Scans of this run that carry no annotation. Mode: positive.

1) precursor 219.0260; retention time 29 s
81.032: 1.00; 131.058: 0.79; 77.882: 0.34; 99.091: 0.15; 131.083: 0.11; 131.111: 0.05

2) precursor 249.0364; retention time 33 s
69.045: 1.00; 111.026: 0.90; 118.084: 0.33; 118.879: 0.23; 44.048: 0.19; 194.227: 0.14; 69.060: 0.13; 111.083: 0.05; 118.108: 0.03

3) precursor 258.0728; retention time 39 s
57.034: 1.00; 110.975: 0.83; 97.029: 0.43; 126.971: 0.43; 84.015: 0.42; 172.974: 0.40; 158.993: 0.37; 131.084: 0.37; 185.923: 0.27; 104.028: 0.23; 82.980: 0.21; 157.982: 0.20; 214.987: 0.15; 73.027: 0.14; 101.008: 0.14; 96.959: 0.14; 129.963: 0.12; 173.000: 0.08

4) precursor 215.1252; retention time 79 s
215.127: 1.00; 69.068: 0.28; 130.040: 0.27; 97.957: 0.24; 85.116: 0.09; 145.100: 0.07; 142.003: 0.06; 97.993: 0.05; 98.978: 0.04; 130.086: 0.03; 176.213: 0.01; 69.103: 0.01

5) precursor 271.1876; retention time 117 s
271.188: 1.00; 241.096: 0.67; 153.091: 0.14; 227.114: 0.14; 240.121: 0.14; 211.121: 0.12; 183.092: 0.11; 106.064: 0.11; 144.926: 0.10; 239.113: 0.10; 256.118: 0.09; 224.093: 0.09; 69.068: 0.08; 211.040: 0.07; 242.116: 0.06; 194.074: 0.05; 94.064: 0.05; 241.258: 0.05

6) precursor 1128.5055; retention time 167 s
576.250: 1.00; 575.247: 0.88; 1128.505: 0.28; 577.253: 0.03

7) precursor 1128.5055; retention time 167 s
576.250: 1.00; 575.246: 1.00; 516.229: 0.30; 515.225: 0.20; 415.172: 0.20; 416.176: 0.11; 475.193: 0.11; 476.197: 0.08; 299.089: 0.07; 255.098: 0.06; 327.156: 0.06; 371.182: 0.05; 317.099: 0.04; 277.106: 0.03; 577.251: 0.03; 300.093: 0.03; 328.159: 0.03; 575.363: 0.03

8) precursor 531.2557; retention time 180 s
341.173: 1.00; 125.057: 0.49; 249.088: 0.42; 179.082: 0.22; 267.098: 0.20; 369.166: 0.17; 531.258: 0.14; 281.151: 0.10; 157.101: 0.09; 83.010: 0.08; 429.186: 0.05; 239.102: 0.04; 341.262: 0.02; 342.180: 0.02

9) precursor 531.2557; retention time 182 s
341.172: 1.00; 249.089: 0.51; 125.057: 0.50; 179.083: 0.24; 369.167: 0.19; 83.010: 0.14; 281.151: 0.14; 531.255: 0.12; 267.099: 0.12; 342.175: 0.08; 239.103: 0.05; 429.191: 0.05; 111.005: 0.04; 157.101: 0.04; 341.263: 0.03

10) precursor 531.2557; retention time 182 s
125.057: 1.00; 249.088: 0.83; 157.100: 0.42; 179.082: 0.34; 83.010: 0.31; 341.172: 0.13; 369.166: 0.09; 111.005: 0.06; 267.100: 0.05; 239.104: 0.04; 223.108: 0.03; 180.086: 0.03; 125.112: 0.03; 250.091: 0.02; 249.169: 0.02

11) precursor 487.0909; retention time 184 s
118.919: 1.00; 227.064: 0.63; 57.068: 0.57; 485.120: 0.37; 455.297: 0.13; 183.120: 0.11; 118.976: 0.10

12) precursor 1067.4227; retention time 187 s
461.156: 1.00; 629.255: 0.96; 1067.421: 0.15; 630.257: 0.04; 461.264: 0.03; 629.375: 0.02

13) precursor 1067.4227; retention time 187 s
461.157: 1.00; 629.256: 0.79; 83.048: 0.28; 469.181: 0.27; 417.166: 0.26; 569.233: 0.11; 231.099: 0.09; 369.131: 0.07; 293.112: 0.07; 462.161: 0.06; 237.088: 0.05; 319.152: 0.05; 325.141: 0.04; 259.097: 0.04; 299.089: 0.04; 447.199: 0.03; 159.079: 0.03; 341.133: 0.03

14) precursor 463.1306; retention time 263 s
223.063: 1.00; 281.051: 0.89; 297.082: 0.66; 355.069: 0.35; 149.044: 0.33; 371.101: 0.31; 215.107: 0.15; 207.031: 0.13; 429.087: 0.12; 189.090: 0.09; 259.096: 0.08; 147.080: 0.06; 341.018: 0.05; 328.164: 0.04; 265.021: 0.04; 167.054: 0.04; 43.018: 0.04; 223.118: 0.04

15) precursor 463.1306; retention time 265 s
223.063: 1.00; 297.082: 0.67; 281.051: 0.67; 371.101: 0.37; 355.070: 0.33; 149.044: 0.28; 429.088: 0.09; 207.031: 0.07; 167.055: 0.04; 341.018: 0.04; 266.998: 0.04; 445.119: 0.03; 73.046: 0.03; 224.065: 0.03; 298.084: 0.03; 282.051: 0.03; 281.134: 0.02; 297.166: 0.02

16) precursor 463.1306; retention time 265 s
281.051: 1.00; 223.063: 0.76; 207.032: 0.28; 355.070: 0.24; 149.044: 0.17; 266.999: 0.13; 73.046: 0.13; 341.018: 0.06; 282.053: 0.05; 297.082: 0.04; 224.064: 0.03

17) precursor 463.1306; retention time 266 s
281.051: 1.00; 223.063: 0.69; 207.032: 0.31; 355.070: 0.24; 149.045: 0.17; 266.999: 0.14; 73.046: 0.13; 341.018: 0.06; 282.052: 0.05; 297.082: 0.04; 224.065: 0.03; 356.071: 0.02

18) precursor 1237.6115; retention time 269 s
573.266: 1.00; 237.146: 0.53; 687.334: 0.40; 291.122: 0.21; 473.214: 0.19; 83.049: 0.17; 627.312: 0.08; 527.261: 0.05; 574.271: 0.04; 573.361: 0.04; 587.284: 0.03; 688.334: 0.02; 383.148: 0.02

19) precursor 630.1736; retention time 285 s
355.070: 1.00; 281.051: 0.74; 223.063: 0.57; 371.101: 0.40; 429.089: 0.31; 297.080: 0.10; 73.047: 0.09; 356.070: 0.06; 225.041: 0.06; 265.020: 0.05; 224.061: 0.04; 282.055: 0.04; 266.999: 0.03; 147.063: 0.03; 207.029: 0.03; 355.188: 0.03; 146.103: 0.03; 355.160: 0.02

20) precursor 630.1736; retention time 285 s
281.050: 1.00; 355.068: 0.58; 73.046: 0.50; 266.999: 0.46; 223.062: 0.43; 207.032: 0.40; 341.019: 0.16; 265.019: 0.04; 209.013: 0.04; 225.045: 0.04; 314.199: 0.03; 356.078: 0.03; 147.063: 0.03; 355.165: 0.03; 339.040: 0.03; 125.095: 0.02; 268.973: 0.02; 121.014: 0.02

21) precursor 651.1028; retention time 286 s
651.103: 1.00; 577.332: 0.08; 278.897: 0.07; 327.307: 0.04; 503.249: 0.02; 647.103: 0.01; 336.349: 0.01; 439.845: 0.01; 327.340: 0.01; 577.422: 0.01; 648.950: 0.01; 491.718: 0.01; 647.297: 0.01

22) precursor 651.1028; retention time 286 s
297.072: 1.00; 247.906: 0.33; 301.010: 0.19; 57.972: 0.17; 252.904: 0.17; 462.259: 0.13; 302.372: 0.07

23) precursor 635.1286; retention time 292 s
635.130: 1.00; 147.082: 0.30; 74.045: 0.22; 463.212: 0.22; 165.126: 0.21; 575.224: 0.20; 459.212: 0.20; 579.266: 0.17; 631.786: 0.16; 489.191: 0.14; 444.232: 0.10; 489.286: 0.10; 461.225: 0.09; 515.611: 0.07; 516.208: 0.05; 74.062: 0.04; 515.211: 0.03; 459.258: 0.03

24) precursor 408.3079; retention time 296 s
221.175: 1.00; 250.177: 0.68; 81.018: 0.51; 187.225: 0.30; 186.221: 0.20; 266.173: 0.19; 222.181: 0.13; 195.123: 0.13; 94.026: 0.11; 362.301: 0.09; 164.103: 0.09; 122.057: 0.07; 406.295: 0.06; 150.086: 0.05; 206.089: 0.05; 108.043: 0.05; 146.959: 0.05; 89.059: 0.05

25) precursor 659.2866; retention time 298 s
659.289: 1.00; 270.114: 0.18; 563.234: 0.13; 238.927: 0.07; 518.299: 0.04; 501.231: 0.03; 441.116: 0.03; 655.810: 0.02; 361.079: 0.02; 622.648: 0.02; 73.980: 0.02; 574.190: 0.01; 81.044: 0.01; 615.020: 0.01; 270.202: 0.01; 622.682: 0.01

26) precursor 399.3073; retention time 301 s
399.307: 1.00; 253.017: 0.50; 111.040: 0.38; 229.238: 0.13; 397.747: 0.09; 253.048: 0.06; 228.057: 0.06

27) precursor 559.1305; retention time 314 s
559.129: 1.00; 262.131: 0.49; 285.046: 0.38; 160.073: 0.33; 57.070: 0.33; 95.120: 0.31; 430.352: 0.31; 270.991: 0.28; 347.178: 0.20; 350.752: 0.16; 378.261: 0.14; 551.177: 0.08; 350.772: 0.06; 101.988: 0.03; 262.187: 0.03; 528.113: 0.02

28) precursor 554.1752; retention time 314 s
355.070: 1.00; 223.064: 0.57; 371.101: 0.48; 281.051: 0.33; 267.000: 0.22; 356.072: 0.14; 73.046: 0.13; 297.081: 0.08; 341.018: 0.06; 207.032: 0.05; 224.065: 0.05; 429.088: 0.04; 415.038: 0.03; 355.161: 0.03; 503.109: 0.02; 445.121: 0.02

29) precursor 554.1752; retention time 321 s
355.071: 1.00; 371.102: 0.50; 223.064: 0.48; 281.052: 0.23; 267.001: 0.12; 73.047: 0.08; 207.033: 0.07; 297.084: 0.06; 356.071: 0.06; 224.066: 0.04; 341.017: 0.03; 355.142: 0.03; 429.092: 0.02; 147.066: 0.02; 372.107: 0.02

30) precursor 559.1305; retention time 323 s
559.135: 1.00; 159.115: 0.87; 83.048: 0.68; 324.230: 0.64; 269.003: 0.63; 343.016: 0.63; 207.035: 0.55; 278.992: 0.40; 159.132: 0.32; 224.057: 0.24; 502.374: 0.17; 327.254: 0.13; 346.018: 0.10; 207.094: 0.05; 159.178: 0.03; 83.092: 0.03

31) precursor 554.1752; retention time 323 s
355.071: 1.00; 371.100: 0.34; 223.064: 0.24; 281.053: 0.17; 267.000: 0.07; 297.084: 0.07; 356.067: 0.04; 117.090: 0.04; 275.159: 0.04; 133.087: 0.04; 429.088: 0.04; 73.028: 0.03; 265.022: 0.03; 73.046: 0.03; 265.916: 0.02; 355.165: 0.02; 352.993: 0.02; 372.100: 0.02

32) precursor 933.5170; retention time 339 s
933.517: 1.00; 681.342: 0.12; 655.290: 0.09; 433.198: 0.02; 771.463: 0.01; 510.191: 0.01; 656.293: 0.01; 241.279: 0.01; 61.026: 0.01; 311.195: 0.01; 929.587: 0.01; 930.996: 0.01; 347.092: 0.01; 519.290: 0.01; 520.116: 0.01; 655.897: 0.01; 927.459: 0.01; 769.316: 0.01

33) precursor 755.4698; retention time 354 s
755.468: 1.00; 407.239: 0.49; 349.239: 0.20; 173.131: 0.06; 179.103: 0.06; 395.079: 0.06; 603.252: 0.06; 129.088: 0.05; 687.440: 0.04; 275.196: 0.04; 147.066: 0.04; 346.141: 0.04; 259.209: 0.04; 408.241: 0.03; 85.101: 0.03; 573.372: 0.03; 229.195: 0.02; 230.160: 0.02

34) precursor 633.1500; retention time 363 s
633.148: 1.00; 270.995: 0.39; 168.146: 0.37; 283.258: 0.24; 383.217: 0.22; 75.042: 0.20; 153.039: 0.19; 451.129: 0.19; 605.284: 0.12; 451.153: 0.07; 75.054: 0.06; 268.998: 0.05; 590.756: 0.05; 466.354: 0.05; 490.387: 0.04; 321.862: 0.03; 271.056: 0.03; 153.074: 0.03

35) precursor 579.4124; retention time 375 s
579.418: 1.00; 198.052: 0.93; 404.351: 0.77; 123.118: 0.32; 463.282: 0.32; 113.000: 0.25; 313.242: 0.13; 218.868: 0.11; 326.968: 0.11; 60.044: 0.11; 404.287: 0.10; 404.414: 0.08; 165.072: 0.08; 404.836: 0.05; 404.446: 0.05; 317.021: 0.04; 463.366: 0.03; 113.026: 0.03

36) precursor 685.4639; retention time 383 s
685.466: 1.00; 349.199: 0.39; 405.224: 0.11; 95.051: 0.02; 277.184: 0.02; 71.085: 0.02; 580.247: 0.02; 669.932: 0.02; 95.084: 0.02; 355.212: 0.02; 667.448: 0.02; 575.358: 0.02; 405.791: 0.01; 349.271: 0.01; 374.205: 0.01

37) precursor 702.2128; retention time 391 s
73.046: 1.00; 281.051: 0.90; 266.999: 0.80; 355.070: 0.68; 341.018: 0.54; 223.063: 0.28; 207.032: 0.26; 147.066: 0.16; 342.018: 0.10; 371.101: 0.10; 221.087: 0.06; 149.046: 0.05; 339.038: 0.05; 89.059: 0.04; 267.998: 0.04; 45.014: 0.04; 248.990: 0.03; 73.089: 0.03

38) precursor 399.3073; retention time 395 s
399.305: 1.00; 324.777: 0.49; 41.980: 0.43; 271.272: 0.41; 290.232: 0.09; 359.264: 0.06

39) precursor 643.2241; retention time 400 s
643.227: 1.00; 57.033: 0.23; 331.188: 0.20; 307.187: 0.14; 575.413: 0.08; 195.009: 0.07; 233.189: 0.07; 639.619: 0.06; 456.873: 0.06; 307.211: 0.04; 57.059: 0.02; 575.860: 0.02; 430.017: 0.02; 211.216: 0.02; 389.098: 0.01; 379.928: 0.01; 640.975: 0.01; 612.330: 0.01

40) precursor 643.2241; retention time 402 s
643.225: 1.00; 221.049: 0.35; 181.099: 0.28; 129.069: 0.26; 587.125: 0.15; 332.069: 0.10; 102.073: 0.09; 221.077: 0.09; 455.168: 0.08; 641.504: 0.03; 221.128: 0.02; 231.157: 0.02; 181.171: 0.01; 641.537: 0.01; 217.990: 0.01; 129.092: 0.01; 613.994: 0.01; 181.864: 0.01

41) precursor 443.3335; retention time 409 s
443.335: 1.00; 441.326: 0.02

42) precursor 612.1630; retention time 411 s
281.052: 1.00; 223.063: 0.48; 297.082: 0.45; 355.069: 0.34; 282.051: 0.10; 564.349: 0.08; 266.994: 0.06; 560.579: 0.05; 161.055: 0.05; 356.067: 0.04; 372.104: 0.03; 371.103: 0.03; 563.076: 0.03; 297.257: 0.03; 113.056: 0.03; 223.121: 0.02; 350.138: 0.02; 327.229: 0.02

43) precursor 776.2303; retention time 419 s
371.100: 1.00; 281.051: 0.42; 429.087: 0.39; 503.105: 0.27; 355.070: 0.25; 297.079: 0.15; 445.118: 0.14; 149.044: 0.14; 223.062: 0.12; 341.018: 0.09; 430.090: 0.09; 372.103: 0.07; 147.067: 0.06; 281.338: 0.05; 221.082: 0.05; 356.068: 0.05; 413.120: 0.03; 660.494: 0.03

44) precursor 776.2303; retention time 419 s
355.068: 1.00; 266.999: 0.82; 73.046: 0.63; 341.018: 0.60; 281.052: 0.48; 429.089: 0.26; 415.033: 0.21; 223.061: 0.17; 147.065: 0.15; 248.990: 0.14; 326.965: 0.09; 356.069: 0.08; 267.998: 0.08; 207.032: 0.08; 342.015: 0.08; 280.346: 0.07; 222.993: 0.05; 327.963: 0.05

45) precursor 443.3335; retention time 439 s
443.336: 1.00; 381.818: 0.06

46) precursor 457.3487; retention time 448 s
457.346: 1.00; 94.072: 0.27

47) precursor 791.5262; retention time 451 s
791.527: 1.00; 511.290: 0.45; 535.283: 0.39; 101.071: 0.21; 615.501: 0.21; 437.250: 0.20; 616.213: 0.05; 616.493: 0.05; 418.959: 0.05; 423.135: 0.04; 508.808: 0.04; 657.438: 0.04; 506.238: 0.03; 638.482: 0.02; 786.764: 0.02; 535.382: 0.02; 101.119: 0.02; 437.296: 0.02

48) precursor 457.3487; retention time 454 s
457.353: 1.00; 195.993: 0.24

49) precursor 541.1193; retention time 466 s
541.119: 1.00; 45.033: 0.54; 133.085: 0.30; 506.964: 0.23; 284.046: 0.22; 515.520: 0.12; 240.995: 0.09; 45.046: 0.08; 133.176: 0.05; 538.983: 0.03

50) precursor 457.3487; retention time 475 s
457.346: 1.00; 261.129: 0.13

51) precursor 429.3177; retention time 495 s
429.322: 1.00; 177.088: 0.25; 135.081: 0.07

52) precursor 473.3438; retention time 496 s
473.348: 1.00; 54.962: 0.01

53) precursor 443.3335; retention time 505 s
443.332: 1.00; 74.096: 0.22

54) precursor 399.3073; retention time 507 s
76.452: 1.00; 144.572: 0.25

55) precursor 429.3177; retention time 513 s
429.318: 1.00; 64.977: 0.16

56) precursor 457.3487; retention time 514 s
457.346: 1.00; 317.278: 0.10

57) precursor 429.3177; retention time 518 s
429.318: 1.00; 336.826: 0.14; 408.069: 0.13; 103.918: 0.03

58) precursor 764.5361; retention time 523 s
102.091: 1.00; 764.539: 0.37; 60.044: 0.32; 101.071: 0.06

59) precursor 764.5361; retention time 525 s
102.091: 1.00; 764.538: 0.39; 60.044: 0.31; 101.071: 0.07

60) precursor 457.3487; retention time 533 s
457.351: 1.00; 261.130: 0.13

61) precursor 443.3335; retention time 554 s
443.333: 1.00; 443.298: 0.46; 443.518: 0.04; 443.412: 0.03

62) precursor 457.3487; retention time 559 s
457.353: 1.00; 64.976: 0.19; 401.247: 0.08; 295.187: 0.07; 260.243: 0.06; 261.130: 0.06; 411.270: 0.05; 64.995: 0.03; 401.339: 0.01

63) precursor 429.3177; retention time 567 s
429.313: 1.00; 57.070: 0.22; 261.132: 0.21; 247.807: 0.06

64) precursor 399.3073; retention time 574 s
399.310: 1.00; 118.943: 0.27; 46.064: 0.26; 148.967: 0.12; 267.794: 0.04

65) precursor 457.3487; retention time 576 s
457.354: 1.00; 45.032: 0.21; 327.173: 0.09; 45.062: 0.02

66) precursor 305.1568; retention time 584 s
60.042: 1.00; 305.154: 1.00; 157.528: 0.27; 67.345: 0.21

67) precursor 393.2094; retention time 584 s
393.210: 1.00; 46.064: 0.72; 112.048: 0.43; 203.174: 0.04

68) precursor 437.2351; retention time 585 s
437.238: 1.00; 236.137: 0.30; 107.965: 0.13; 302.348: 0.13; 379.379: 0.09; 172.178: 0.05; 120.129: 0.02; 236.218: 0.02; 46.065: 0.02; 107.985: 0.02; 80.949: 0.01

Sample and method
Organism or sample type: Thapsia garganica
Preparation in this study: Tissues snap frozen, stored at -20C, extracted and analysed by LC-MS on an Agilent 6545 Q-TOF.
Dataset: Thapsia Chemical Defense
MassIVE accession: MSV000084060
